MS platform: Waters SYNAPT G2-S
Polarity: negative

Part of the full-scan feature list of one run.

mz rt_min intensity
204.066 3.22 5.8e4
242.139 3.22 2.3e4
237.124 3.22 8.0e3
303.096 3.22 5.6e3
240.124 3.23 1.1e4
359.171 3.23 8.5e3
347.171 3.23 6.3e3
383.170 3.25 3.0e4
477.176 3.25 1.8e4
345.118 3.25 8.3e3
303.108 3.27 1.5e4
385.186 3.27 1.2e4
258.134 3.28 7.8e3
443.061 3.28 6.5e3
433.114 3.28 5.2e3
445.077 3.30 2.0e4
265.119 3.33 2.8e4
322.096 3.33 7.0e3
477.176 3.35 9.1e4
361.150 3.35 2.2e4
277.129 3.35 5.4e3
121.029 3.36 2.0e4
237.040 3.36 5.6e3
206.082 3.38 3.4e5
295.082 3.38 2.3e4
435.153 3.38 1.2e4
162.092 3.38 1.0e4
113.024 3.38 6.0e3
385.186 3.40 7.1e4
399.166 3.40 6.6e3
347.171 3.42 5.7e3
405.213 3.43 3.8e4
325.140 3.47 4.6e4
266.139 3.47 9.5e3
377.145 3.47 9.4e3
387.202 3.48 4.2e5
775.412 3.48 5.0e4
449.109 3.48 4.6e4
837.318 3.48 1.9e4
273.076 3.48 1.5e4
141.092 3.48 8.1e3
797.394 3.48 7.9e3
751.376 3.48 5.8e3
363.166 3.51 1.0e4
201.113 3.51 9.9e3
433.114 3.51 5.7e3
445.077 3.53 1.1e4
277.129 3.55 1.1e4
447.094 3.56 1.3e5
469.075 3.56 1.0e4
895.195 3.56 6.0e3
242.140 3.56 5.2e3
385.186 3.58 6.9e3
325.093 3.60 1.4e4
593.188 3.60 7.5e3
144.045 3.62 5.5e4
377.145 3.62 2.9e4
383.171 3.62 1.3e4
306.138 3.62 7.6e3
193.035 3.62 5.8e3
210.077 3.63 5.8e3
216.124 3.65 3.1e4
387.202 3.65 2.8e4
277.129 3.65 1.7e4
116.035 3.65 8.5e3
184.097 3.65 5.2e3
417.119 3.70 4.0e5
835.246 3.70 1.3e5
857.228 3.70 1.5e4
439.101 3.70 5.9e3
636.176 3.70 5.5e3
431.123 3.75 5.2e4
289.165 3.75 6.6e3
355.103 3.75 5.9e3
204.066 3.76 7.2e5
160.076 3.76 2.4e5
103.055 3.76 1.9e4
130.066 3.76 1.8e4
389.218 3.76 1.6e4
132.081 3.76 1.4e4
652.162 3.76 1.1e4
117.070 3.76 8.4e3
447.094 3.78 3.5e4
295.130 3.78 3.0e4
644.175 3.80 9.1e3
865.219 3.80 6.0e3
417.119 3.83 9.0e5
835.246 3.83 3.8e5
857.228 3.83 2.6e4
1045.313 3.83 1.4e4
175.024 3.83 7.3e3
113.024 3.83 5.5e3
433.114 3.88 2.0e4
256.155 3.88 6.3e3
383.171 3.90 2.1e4
254.139 3.91 9.7e4
167.071 4.02 1.1e4
447.130 4.03 1.1e4
373.150 4.03 1.0e4
187.097 4.06 2.1e5
125.097 4.06 2.3e4
209.079 4.06 1.8e4
348.149 4.06 7.7e3
169.087 4.06 7.3e3
170.082 4.06 5.9e3
237.124 4.08 3.8e4
341.124 4.08 1.8e4
195.113 4.08 6.8e3
203.128 4.08 6.8e3
485.167 4.10 1.4e4
268.065 4.20 1.2e4
387.166 4.20 8.8e3
214.108 4.20 7.8e3
489.140 4.20 6.2e3
361.186 4.24 6.0e3
389.145 4.26 2.1e4
171.102 4.30 2.3e4
385.187 4.31 1.4e5
254.140 4.31 6.5e3
771.382 4.31 5.5e3
345.119 4.36 2.1e4
270.135 4.36 1.3e4
189.113 4.38 1.5e4
279.135 4.50 1.5e4
447.130 4.51 1.0e4
336.143 4.51 5.6e3
268.155 4.53 3.8e5
537.318 4.53 4.0e4
559.300 4.53 1.8e4
477.258 4.56 8.1e3
186.113 4.58 2.3e5
395.216 4.58 2.6e4
142.123 4.58 5.3e3
254.140 4.63 1.2e4
267.160 4.66 1.2e4
263.129 4.66 6.6e3
261.113 4.70 1.1e4
225.077 4.70 1.0e4
361.150 4.71 5.4e3
385.187 4.79 6.0e3
186.113 4.83 6.0e3
373.187 4.86 1.4e5
747.381 4.86 1.6e4
264.073 4.86 8.5e3
433.208 4.86 7.9e3
769.363 4.86 6.5e3
441.174 4.88 7.9e3
263.128 4.91 6.8e3
155.107 4.98 3.9e4
323.117 4.98 2.9e4
221.079 4.98 9.6e3
199.097 4.98 7.8e3
387.202 4.98 6.3e3
259.097 5.01 1.5e4
387.166 5.03 9.4e3
256.155 5.06 1.3e4
266.140 5.11 5.8e3
383.171 5.18 2.4e4
203.129 5.18 9.1e3
186.113 5.36 1.2e4
203.129 5.38 1.5e4
449.109 5.41 9.4e3
253.051 5.43 2.2e5
473.073 5.43 6.5e3
155.107 5.44 4.5e4
199.097 5.44 2.3e4
221.079 5.44 1.7e4
255.066 5.48 4.6e4
371.080 5.48 7.9e3
243.123 5.54 6.1e3
153.019 5.58 2.4e4
242.140 5.58 8.4e3
301.129 5.58 6.3e3
385.187 5.59 1.3e4
375.166 5.61 9.2e4
397.148 5.61 7.0e3
443.099 5.64 1.1e4
155.107 5.68 1.1e4
199.097 5.68 5.2e3
253.051 5.71 1.6e5
333.008 5.72 4.5e5
198.113 5.72 3.4e4
387.167 5.72 5.2e3
419.229 5.83 3.1e4
201.113 5.84 7.5e5
139.113 5.84 5.2e4
363.018 5.84 3.3e4
223.095 5.84 2.4e4
198.113 5.84 8.9e3
525.035 5.84 7.8e3
441.182 5.84 6.1e3
563.272 5.84 5.8e3
256.155 5.86 4.4e4
703.369 5.86 2.4e4
291.000 5.86 1.5e4
283.061 5.86 1.1e4
335.023 5.86 8.8e3
445.209 5.91 6.6e3
407.175 5.91 5.3e3
201.113 5.94 2.2e5
198.113 5.94 6.2e3
433.114 5.96 3.8e4
487.089 5.96 3.7e4
431.193 5.98 9.1e3
387.203 5.99 2.9e4
413.218 5.99 7.8e3
513.071 5.99 7.0e3
360.149 6.01 9.6e3
199.007 6.01 8.7e3
389.218 6.04 2.5e4
373.187 6.04 7.5e3
563.271 6.12 5.8e3
431.228 6.19 7.0e3
459.093 6.19 6.3e3
242.139 6.21 7.1e3
401.218 6.23 3.6e4
387.202 6.23 1.4e4
419.228 6.23 7.8e3
286.165 6.26 3.8e4
408.166 6.26 3.5e4
210.113 6.26 1.2e4
271.061 6.27 9.4e4
415.197 6.27 3.9e4
360.148 6.27 2.8e4
303.144 6.29 3.5e5
355.139 6.31 1.1e5
203.128 6.31 1.1e4
198.113 6.32 2.2e4
212.129 6.32 1.4e4
351.017 6.32 7.2e3
473.072 6.32 6.2e3
461.108 6.34 8.6e3
373.150 6.36 7.7e4
331.139 6.36 3.2e4
445.114 6.36 2.6e4
215.128 6.36 1.2e4
113.024 6.36 8.9e3
175.024 6.36 8.9e3
472.255 6.38 2.6e4
415.197 6.39 3.7e5
337.038 6.39 1.3e5
737.247 6.39 8.2e3
241.086 6.39 7.1e3
387.166 6.39 5.9e3
257.081 6.39 5.8e3
269.045 6.41 1.3e5
198.113 6.44 2.4e4
290.143 6.44 1.0e4
321.043 6.46 8.8e5
302.106 6.46 3.0e4
401.217 6.46 2.1e4
459.093 6.46 9.8e3
665.076 6.46 7.4e3
643.094 6.47 5.8e3
415.233 6.49 2.7e4
305.160 6.49 7.7e3
487.088 6.51 1.2e4
377.069 6.51 9.9e3
569.332 6.52 9.0e4
329.160 6.52 4.7e4
351.054 6.52 2.1e4
256.155 6.52 1.4e4
419.228 6.52 9.9e3
253.144 6.52 5.8e3
263.004 6.54 1.0e4
358.132 6.54 5.2e3
305.159 6.56 1.3e4
401.181 6.56 6.6e3
212.128 6.58 9.3e3
387.202 6.59 2.2e5
383.171 6.59 2.6e4
229.017 6.59 2.2e4
317.160 6.59 1.6e4
371.134 6.59 1.3e4
413.217 6.59 6.5e3
227.128 6.62 1.4e4
183.138 6.62 9.0e3
349.002 6.64 3.1e5
269.045 6.64 1.2e5
376.143 6.64 1.3e4
401.217 6.66 2.8e4
183.102 6.66 1.1e4
415.233 6.67 4.5e4
244.155 6.67 3.6e4
201.113 6.67 7.5e3
116.035 6.67 7.5e3
254.139 6.69 1.9e4
481.208 6.69 1.8e4
415.197 6.69 1.1e4
417.212 6.71 9.1e3
410.127 6.71 7.5e3
385.186 6.71 6.8e3
222.113 6.71 6.8e3
197.154 6.72 1.2e4
224.129 6.72 7.0e3
429.212 6.72 5.4e3
401.218 6.76 1.7e4
317.160 6.78 2.6e4
553.338 6.78 2.5e4
403.233 6.78 1.0e4
461.145 6.80 7.4e3
212.129 6.80 5.6e3
255.160 6.82 2.9e4
296.187 6.84 1.0e4
379.176 6.86 9.9e3
399.202 6.86 6.1e3
226.144 6.87 3.2e4
353.033 6.87 1.7e4
242.140 6.87 9.5e3
224.129 6.89 4.2e4
214.145 6.91 9.8e3
316.122 6.92 3.8e4
267.066 6.92 8.4e3
258.171 6.96 5.7e3
401.217 7.00 6.3e3
343.176 7.02 3.8e5
411.163 7.02 6.6e3
238.144 7.06 1.6e4
310.202 7.06 8.9e3
277.144 7.07 1.7e4
319.176 7.07 8.8e3
266.139 7.14 1.7e5
270.170 7.14 6.7e3
233.094 7.17 6.5e3
225.149 7.19 1.7e4
238.144 7.20 8.5e3
285.076 7.24 7.2e3
347.022 7.31 2.2e4
413.181 7.31 1.4e4
226.144 7.31 6.6e3
253.144 7.32 7.8e3
345.191 7.35 1.3e4
413.217 7.37 6.5e3
371.207 7.39 1.6e6
439.194 7.40 8.5e3
364.996 7.42 5.6e3
251.128 7.49 2.1e4
379.012 7.49 1.3e4
347.207 7.55 1.6e4
365.033 7.57 2.3e4
285.076 7.57 9.3e3
385.223 7.79 4.1e5
453.210 7.79 1.0e4
346.168 7.80 2.9e4
363.017 7.86 1.1e4
335.059 7.87 2.8e4
330.138 7.90 1.6e4
476.278 8.32 8.1e3
344.154 8.34 1.9e5
564.331 8.34 2.0e4
540.330 8.60 3.7e4
480.309 8.60 1.1e4
526.351 8.77 2.0e4
466.331 8.77 9.1e3
568.363 9.22 2.3e4
508.341 9.22 5.2e3
327.126 9.42 9.4e3
353.142 9.55 7.1e3
379.158 9.58 3.3e4
333.171 9.58 1.7e4
301.157 9.85 1.1e4
355.158 9.95 4.8e4
381.174 10.00 2.5e4
487.237 10.28 2.4e4
383.190 10.65 2.2e4
265.147 10.85 5.9e4
309.173 11.15 1.5e4
353.200 11.38 7.9e3
421.226 11.56 6.2e3
293.178 11.59 3.1e4
311.168 11.86 1.1e4
337.205 11.98 7.3e3
325.185 12.45 9.4e3
199.996 13.31 1.4e5
321.043 13.31 1.1e5
422.982 13.31 5.0e4
438.957 13.31 2.8e4
401.000 13.31 2.6e4
200.995 13.31 1.5e4
218.996 13.31 1.5e4
207.994 13.31 1.3e4
353.033 13.31 1.3e4
320.035 13.31 1.1e4
204.980 13.31 1.1e4
213.975 13.31 9.8e3
173.997 13.31 8.8e3
160.018 13.31 8.5e3
205.978 13.31 6.4e3
215.991 13.31 6.1e3
199.006 13.31 5.2e3
112.985 13.34 5.9e3
174.956 13.39 1.3e4
304.914 13.39 8.0e3
199.996 13.53 7.2e3
152.895 13.73 5.2e3
